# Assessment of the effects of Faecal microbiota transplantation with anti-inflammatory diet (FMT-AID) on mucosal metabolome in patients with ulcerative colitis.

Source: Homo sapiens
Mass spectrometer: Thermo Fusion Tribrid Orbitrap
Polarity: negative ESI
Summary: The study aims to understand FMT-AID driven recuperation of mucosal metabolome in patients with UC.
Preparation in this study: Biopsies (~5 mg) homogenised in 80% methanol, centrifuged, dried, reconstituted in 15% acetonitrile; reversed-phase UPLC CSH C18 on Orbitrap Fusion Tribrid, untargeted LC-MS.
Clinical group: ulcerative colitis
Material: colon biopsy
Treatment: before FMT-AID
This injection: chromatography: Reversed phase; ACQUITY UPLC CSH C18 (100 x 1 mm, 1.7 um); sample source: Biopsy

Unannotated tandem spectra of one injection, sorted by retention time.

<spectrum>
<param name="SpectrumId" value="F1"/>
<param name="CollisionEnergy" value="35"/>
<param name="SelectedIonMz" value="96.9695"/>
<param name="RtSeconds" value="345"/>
<mass>78.9585 79.9568</mass>
<height>999 766</height>
</spectrum>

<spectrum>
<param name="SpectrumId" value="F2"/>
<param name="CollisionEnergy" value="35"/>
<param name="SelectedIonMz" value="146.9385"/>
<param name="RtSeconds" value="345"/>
<mass>61.9879 102.9312 100.9327 102.9483 136.0025 94.9187</mass>
<height>999 226 86 75 62 58</height>
</spectrum>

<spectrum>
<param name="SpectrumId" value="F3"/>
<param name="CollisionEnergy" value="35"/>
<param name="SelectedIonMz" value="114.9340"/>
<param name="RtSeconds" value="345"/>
<mass>97.9307 114.9334 66.9207 87.9944</mass>
<height>999 844 78 75</height>
</spectrum>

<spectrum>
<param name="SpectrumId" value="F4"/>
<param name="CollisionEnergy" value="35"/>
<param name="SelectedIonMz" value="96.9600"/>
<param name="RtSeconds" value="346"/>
<mass>96.9595 78.9585 79.9568</mass>
<height>999 412 398</height>
</spectrum>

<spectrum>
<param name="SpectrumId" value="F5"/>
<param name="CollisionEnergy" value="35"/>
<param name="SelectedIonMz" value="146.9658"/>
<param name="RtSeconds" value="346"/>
<mass>61.9879 102.9312 100.9328 102.9372 50.9509 57.0355</mass>
<height>999 257 94 82 80 58</height>
</spectrum>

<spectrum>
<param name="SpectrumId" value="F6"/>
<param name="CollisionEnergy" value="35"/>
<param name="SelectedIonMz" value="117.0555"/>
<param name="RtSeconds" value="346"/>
<mass>99.9252</mass>
<height>999</height>
</spectrum>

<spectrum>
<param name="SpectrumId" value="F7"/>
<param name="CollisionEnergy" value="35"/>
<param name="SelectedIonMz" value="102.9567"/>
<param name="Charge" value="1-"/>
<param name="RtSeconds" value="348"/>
<mass>85.9516 86.5434 65.3080 60.9114</mass>
<height>999 855 851 850</height>
</spectrum>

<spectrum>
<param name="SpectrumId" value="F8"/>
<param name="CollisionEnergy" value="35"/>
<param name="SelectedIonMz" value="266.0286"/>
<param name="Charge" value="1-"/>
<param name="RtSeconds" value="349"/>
<mass>219.8445 181.0497 61.9879 145.0056 185.8828 129.9751 163.1519 161.8645 266.0280 209.0824 51.0262 179.8870 125.8340</mass>
<height>999 233 96 96 92 91 85 81 81 79 76 74 71</height>
</spectrum>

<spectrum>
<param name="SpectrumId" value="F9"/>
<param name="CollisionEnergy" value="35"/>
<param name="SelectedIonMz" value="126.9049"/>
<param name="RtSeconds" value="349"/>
<mass>126.9041 115.9917 50.9847 85.9950</mass>
<height>999 292 275 265</height>
</spectrum>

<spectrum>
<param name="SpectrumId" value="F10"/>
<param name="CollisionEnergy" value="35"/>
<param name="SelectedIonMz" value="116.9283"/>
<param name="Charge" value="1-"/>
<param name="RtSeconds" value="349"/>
<mass>99.9252 116.9278</mass>
<height>999 986</height>
</spectrum>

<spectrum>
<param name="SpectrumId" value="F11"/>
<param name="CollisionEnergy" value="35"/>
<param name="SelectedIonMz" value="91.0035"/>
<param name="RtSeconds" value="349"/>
<mass>73.0292 52.9834 61.8120</mass>
<height>999 959 858</height>
</spectrum>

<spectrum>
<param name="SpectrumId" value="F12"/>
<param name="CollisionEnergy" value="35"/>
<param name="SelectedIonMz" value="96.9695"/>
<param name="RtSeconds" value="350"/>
<mass>78.9585 79.9568</mass>
<height>999 895</height>
</spectrum>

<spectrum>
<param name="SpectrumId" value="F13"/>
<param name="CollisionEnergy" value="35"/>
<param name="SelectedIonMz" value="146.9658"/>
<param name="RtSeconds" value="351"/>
<mass>61.9879 102.9314 102.9371 100.9252 71.9047 70.1028 100.9328</mass>
<height>999 351 60 58 54 52 50</height>
</spectrum>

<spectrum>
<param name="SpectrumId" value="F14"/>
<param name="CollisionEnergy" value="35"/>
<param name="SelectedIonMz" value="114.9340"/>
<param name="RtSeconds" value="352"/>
<mass>97.9307 114.9334 91.0155 99.0337</mass>
<height>999 971 73 72</height>
</spectrum>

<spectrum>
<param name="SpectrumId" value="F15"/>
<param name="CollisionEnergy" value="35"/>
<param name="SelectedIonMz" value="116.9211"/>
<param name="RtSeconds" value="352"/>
<mass>99.9252</mass>
<height>999</height>
</spectrum>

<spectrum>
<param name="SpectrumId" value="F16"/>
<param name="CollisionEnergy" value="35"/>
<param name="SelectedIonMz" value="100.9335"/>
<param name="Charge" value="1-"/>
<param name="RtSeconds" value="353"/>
<mass>68.1806 63.5049 87.5444 84.8542 87.3222 99.0005 59.6316 71.3829 53.1519</mass>
<height>999 980 941 871 779 769 756 745 731</height>
</spectrum>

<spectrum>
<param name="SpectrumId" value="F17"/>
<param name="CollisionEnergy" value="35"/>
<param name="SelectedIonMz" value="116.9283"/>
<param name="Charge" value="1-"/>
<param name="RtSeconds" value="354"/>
<mass>99.9252 116.9279</mass>
<height>999 958</height>
</spectrum>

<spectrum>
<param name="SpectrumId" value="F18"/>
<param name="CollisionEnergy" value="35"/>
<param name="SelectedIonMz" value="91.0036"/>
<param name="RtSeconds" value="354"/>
<mass>72.1780 52.9634 65.1381 56.1404 69.9339 86.9185 53.3026 50.4422</mass>
<height>999 962 929 892 890 863 794 794</height>
</spectrum>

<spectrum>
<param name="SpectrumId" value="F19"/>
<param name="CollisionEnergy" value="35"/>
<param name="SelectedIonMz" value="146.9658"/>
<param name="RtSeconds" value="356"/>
<mass>61.9879 102.9314 102.9371 100.9253 100.9332 56.9869 102.9480 51.0380 56.9766 120.0597 101.9437 70.0017</mass>
<height>999 296 87 76 76 58 53 52 51 50 49 49</height>
</spectrum>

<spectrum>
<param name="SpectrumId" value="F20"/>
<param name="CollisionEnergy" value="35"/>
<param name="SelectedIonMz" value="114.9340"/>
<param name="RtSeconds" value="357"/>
<mass>97.9307 114.9334 60.9674 50.9825</mass>
<height>999 917 100 86</height>
</spectrum>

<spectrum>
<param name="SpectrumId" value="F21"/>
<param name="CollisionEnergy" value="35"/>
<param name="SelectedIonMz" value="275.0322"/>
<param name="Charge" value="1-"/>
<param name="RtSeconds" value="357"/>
<mass>190.0534 96.9691 142.0502 148.0427 78.9584 275.0318 61.9878 79.1069</mass>
<height>999 455 395 251 230 115 104 50</height>
</spectrum>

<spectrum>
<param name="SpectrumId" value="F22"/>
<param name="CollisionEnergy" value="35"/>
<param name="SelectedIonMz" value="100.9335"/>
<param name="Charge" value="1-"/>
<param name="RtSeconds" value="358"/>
<mass>91.9127 67.0464 56.9526</mass>
<height>999 974 908</height>
</spectrum>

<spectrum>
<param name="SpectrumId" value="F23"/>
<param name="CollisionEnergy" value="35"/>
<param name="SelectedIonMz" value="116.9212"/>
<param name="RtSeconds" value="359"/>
<mass>99.9252</mass>
<height>999</height>
</spectrum>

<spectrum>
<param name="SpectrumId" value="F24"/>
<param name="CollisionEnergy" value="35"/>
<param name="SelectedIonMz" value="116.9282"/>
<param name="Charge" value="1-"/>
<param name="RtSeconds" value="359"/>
<mass>99.9252 116.9278</mass>
<height>999 864</height>
</spectrum>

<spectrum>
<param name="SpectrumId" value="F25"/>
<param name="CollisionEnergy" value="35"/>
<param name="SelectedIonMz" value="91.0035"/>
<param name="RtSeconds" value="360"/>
<mass>67.8062 76.5190 61.8092 59.3841 64.3580 75.6153 54.9451</mass>
<height>999 970 967 963 931 885 872</height>
</spectrum>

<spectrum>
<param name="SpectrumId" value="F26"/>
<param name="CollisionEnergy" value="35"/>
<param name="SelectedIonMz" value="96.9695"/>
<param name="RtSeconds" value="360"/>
<mass>78.9585 79.9568</mass>
<height>999 817</height>
</spectrum>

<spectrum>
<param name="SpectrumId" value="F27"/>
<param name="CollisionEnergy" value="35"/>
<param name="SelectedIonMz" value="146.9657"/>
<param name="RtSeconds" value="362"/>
<mass>61.9879 102.9313 100.9328 102.9480 100.9255 89.0238 102.9372 128.9668 110.0148</mass>
<height>999 219 111 102 71 58 53 52 49</height>
</spectrum>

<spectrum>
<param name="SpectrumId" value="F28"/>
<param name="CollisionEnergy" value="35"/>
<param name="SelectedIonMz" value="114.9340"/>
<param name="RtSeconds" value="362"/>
<mass>97.9307 114.9334 76.6365 71.0608 78.8593 79.3052 77.3707</mass>
<height>999 707 95 82 81 81 71</height>
</spectrum>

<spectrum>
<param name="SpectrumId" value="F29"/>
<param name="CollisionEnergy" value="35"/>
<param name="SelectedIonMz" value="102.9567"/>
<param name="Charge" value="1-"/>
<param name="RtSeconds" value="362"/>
<mass>70.1346 75.9705 67.9112 70.6743 61.6576</mass>
<height>999 911 821 805 709</height>
</spectrum>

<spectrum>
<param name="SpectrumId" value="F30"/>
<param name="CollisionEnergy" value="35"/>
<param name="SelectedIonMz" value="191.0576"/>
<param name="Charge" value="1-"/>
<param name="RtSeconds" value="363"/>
<mass>102.9482 146.9377 100.9325 111.0082</mass>
<height>999 187 141 89</height>
</spectrum>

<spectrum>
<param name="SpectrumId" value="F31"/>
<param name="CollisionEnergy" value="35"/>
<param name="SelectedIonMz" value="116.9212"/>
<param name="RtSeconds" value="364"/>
<mass>99.9252</mass>
<height>999</height>
</spectrum>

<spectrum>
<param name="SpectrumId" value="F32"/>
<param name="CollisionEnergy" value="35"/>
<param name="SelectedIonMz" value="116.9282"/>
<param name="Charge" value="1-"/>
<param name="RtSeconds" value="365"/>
<mass>99.9252 116.9278</mass>
<height>999 921</height>
</spectrum>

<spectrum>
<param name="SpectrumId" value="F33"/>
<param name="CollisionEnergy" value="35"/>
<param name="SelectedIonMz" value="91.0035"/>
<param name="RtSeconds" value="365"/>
<mass>68.3131 79.4591 83.7710 59.9373 59.2293 74.9433 59.3121 83.1639 68.3783</mass>
<height>999 916 876 862 830 817 793 740 699</height>
</spectrum>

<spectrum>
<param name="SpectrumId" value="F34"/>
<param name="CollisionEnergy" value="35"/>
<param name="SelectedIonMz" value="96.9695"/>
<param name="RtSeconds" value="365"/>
<mass>78.9585 79.9568</mass>
<height>999 844</height>
</spectrum>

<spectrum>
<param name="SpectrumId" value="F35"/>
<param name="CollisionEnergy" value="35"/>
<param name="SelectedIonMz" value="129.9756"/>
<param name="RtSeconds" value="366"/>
<mass>61.9879 88.0396 110.9925 50.9665</mass>
<height>999 210 100 93</height>
</spectrum>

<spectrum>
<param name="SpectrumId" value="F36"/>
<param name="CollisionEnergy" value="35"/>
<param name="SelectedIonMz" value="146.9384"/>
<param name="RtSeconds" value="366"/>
<mass>61.9878 102.9313 102.9371 100.9328 102.9480</mass>
<height>999 229 78 56 46</height>
</spectrum>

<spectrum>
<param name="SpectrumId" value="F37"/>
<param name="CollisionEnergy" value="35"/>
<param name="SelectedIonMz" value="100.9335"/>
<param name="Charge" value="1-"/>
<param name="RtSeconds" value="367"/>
<mass>65.4259 56.9673 76.5099 51.8605 67.5076</mass>
<height>999 828 788 721 674</height>
</spectrum>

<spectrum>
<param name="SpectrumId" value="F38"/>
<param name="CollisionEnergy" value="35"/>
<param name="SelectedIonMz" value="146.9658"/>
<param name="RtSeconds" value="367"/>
<mass>61.9878 102.9314 102.9371 102.9478</mass>
<height>999 306 102 70</height>
</spectrum>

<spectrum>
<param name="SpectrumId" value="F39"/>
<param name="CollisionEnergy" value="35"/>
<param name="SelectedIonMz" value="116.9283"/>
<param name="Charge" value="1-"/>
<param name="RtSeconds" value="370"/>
<mass>99.9252 116.9278</mass>
<height>999 879</height>
</spectrum>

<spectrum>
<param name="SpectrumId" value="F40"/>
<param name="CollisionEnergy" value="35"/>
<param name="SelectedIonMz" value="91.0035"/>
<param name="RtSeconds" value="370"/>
<mass>56.8953 85.9741 75.7433 50.4776 71.2564 81.6603 50.0832 62.7404 51.1514 54.3741</mass>
<height>999 935 932 919 911 900 893 864 818 788</height>
</spectrum>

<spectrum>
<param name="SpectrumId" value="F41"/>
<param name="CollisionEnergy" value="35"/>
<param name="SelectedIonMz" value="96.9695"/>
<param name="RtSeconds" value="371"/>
<mass>78.9585 79.9568</mass>
<height>999 790</height>
</spectrum>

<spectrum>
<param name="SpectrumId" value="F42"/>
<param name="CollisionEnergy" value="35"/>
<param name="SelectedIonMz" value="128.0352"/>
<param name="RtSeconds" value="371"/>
<mass>128.0344 88.9577 102.6035 56.6151 82.5900</mass>
<height>999 371 345 308 302</height>
</spectrum>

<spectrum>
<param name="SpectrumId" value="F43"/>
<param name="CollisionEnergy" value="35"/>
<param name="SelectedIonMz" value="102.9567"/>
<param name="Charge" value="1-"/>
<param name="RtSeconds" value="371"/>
<mass>81.2571 73.5319 91.7503 86.6783 51.8796</mass>
<height>999 907 838 807 753</height>
</spectrum>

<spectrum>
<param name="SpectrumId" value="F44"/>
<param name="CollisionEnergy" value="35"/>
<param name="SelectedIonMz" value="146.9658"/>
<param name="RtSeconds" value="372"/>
<mass>61.9878 102.9313 102.9480 146.9657 100.9329 102.9371 90.0849 122.9755 112.9999 60.9350 57.0257</mass>
<height>999 332 78 73 67 64 58 54 52 47 47</height>
</spectrum>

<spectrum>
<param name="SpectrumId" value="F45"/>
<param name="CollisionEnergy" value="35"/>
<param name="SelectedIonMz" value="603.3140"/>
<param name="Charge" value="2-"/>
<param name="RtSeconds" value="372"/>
<mass>603.3096 581.2971 116.0710 566.2910 232.1082 128.0346 452.2364 173.4635 581.7991 252.1453 173.4730 483.2539 572.2903 585.2488</mass>
<height>999 808 217 173 167 107 81 75 57 50 46 43 41 40</height>
</spectrum>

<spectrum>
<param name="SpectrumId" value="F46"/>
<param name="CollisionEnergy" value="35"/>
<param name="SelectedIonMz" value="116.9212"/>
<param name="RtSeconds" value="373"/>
<mass>99.9252</mass>
<height>999</height>
</spectrum>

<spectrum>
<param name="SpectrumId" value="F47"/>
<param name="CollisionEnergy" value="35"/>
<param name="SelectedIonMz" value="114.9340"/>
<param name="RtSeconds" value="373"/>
<mass>97.9308 114.9334 92.0686 54.0770</mass>
<height>999 989 87 79</height>
</spectrum>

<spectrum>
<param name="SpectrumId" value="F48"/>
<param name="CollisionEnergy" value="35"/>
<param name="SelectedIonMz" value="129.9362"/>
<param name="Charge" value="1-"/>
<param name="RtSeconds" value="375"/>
<mass>61.9879 88.0396 63.0700 121.8348</mass>
<height>999 209 112 93</height>
</spectrum>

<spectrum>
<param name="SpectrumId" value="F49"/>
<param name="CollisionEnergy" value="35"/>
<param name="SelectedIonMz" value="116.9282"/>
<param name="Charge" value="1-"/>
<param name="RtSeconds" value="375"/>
<mass>99.9252 116.9278</mass>
<height>999 945</height>
</spectrum>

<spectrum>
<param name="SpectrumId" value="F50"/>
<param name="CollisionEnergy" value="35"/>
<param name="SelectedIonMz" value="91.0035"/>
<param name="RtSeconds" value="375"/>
<mass>84.8661 72.6702 54.0230 69.9451 52.8206 65.4087</mass>
<height>999 917 873 842 789 730</height>
</spectrum>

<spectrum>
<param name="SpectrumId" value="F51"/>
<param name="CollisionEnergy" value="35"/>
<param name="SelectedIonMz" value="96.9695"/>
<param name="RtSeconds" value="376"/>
<mass>78.9585 79.9568</mass>
<height>999 968</height>
</spectrum>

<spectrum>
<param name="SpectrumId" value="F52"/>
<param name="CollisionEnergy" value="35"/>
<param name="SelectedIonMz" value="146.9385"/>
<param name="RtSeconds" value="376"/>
<mass>61.9878 102.9312 68.1327 72.7447 79.2597 101.7690 75.8725 61.2533</mass>
<height>999 176 54 47 45 44 43 42</height>
</spectrum>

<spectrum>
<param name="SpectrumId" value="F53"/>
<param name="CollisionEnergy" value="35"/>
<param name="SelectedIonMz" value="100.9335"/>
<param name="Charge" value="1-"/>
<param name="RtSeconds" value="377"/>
<mass>92.0740 62.3964 58.8111 55.8441 54.8257 60.5061 91.4901 63.7450</mass>
<height>999 896 852 841 840 779 754 718</height>
</spectrum>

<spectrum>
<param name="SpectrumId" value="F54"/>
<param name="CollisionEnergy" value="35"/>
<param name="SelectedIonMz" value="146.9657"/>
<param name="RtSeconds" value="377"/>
<mass>61.9878 102.9314 100.9250 89.0236 66.0639</mass>
<height>999 361 72 65 53</height>
</spectrum>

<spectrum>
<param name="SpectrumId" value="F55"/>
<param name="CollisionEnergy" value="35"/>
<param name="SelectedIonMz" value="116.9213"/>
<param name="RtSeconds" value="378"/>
<mass>99.9252</mass>
<height>999</height>
</spectrum>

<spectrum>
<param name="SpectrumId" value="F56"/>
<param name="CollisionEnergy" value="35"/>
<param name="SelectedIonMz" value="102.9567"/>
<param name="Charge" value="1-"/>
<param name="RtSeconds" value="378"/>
<mass>77.2349 85.1759 70.2302 84.0731</mass>
<height>999 997 950 851</height>
</spectrum>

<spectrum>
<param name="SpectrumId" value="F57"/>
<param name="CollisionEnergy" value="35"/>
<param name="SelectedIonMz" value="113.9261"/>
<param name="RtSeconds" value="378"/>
<mass>97.9307 113.9254 97.0909 86.0242 69.9351</mass>
<height>999 626 494 450 402</height>
</spectrum>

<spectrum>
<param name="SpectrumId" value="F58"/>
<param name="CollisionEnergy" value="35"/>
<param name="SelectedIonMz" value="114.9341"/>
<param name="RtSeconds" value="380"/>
<mass>114.9334 97.9308 50.9604 66.9166</mass>
<height>999 830 82 81</height>
</spectrum>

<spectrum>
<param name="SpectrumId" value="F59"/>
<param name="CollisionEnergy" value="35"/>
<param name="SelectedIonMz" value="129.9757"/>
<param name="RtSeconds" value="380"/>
<mass>61.9879 88.0397 57.0021</mass>
<height>999 344 109</height>
</spectrum>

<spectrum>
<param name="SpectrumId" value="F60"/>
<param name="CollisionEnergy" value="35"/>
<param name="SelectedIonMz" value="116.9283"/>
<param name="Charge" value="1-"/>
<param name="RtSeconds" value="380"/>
<mass>116.9278 99.9252</mass>
<height>999 885</height>
</spectrum>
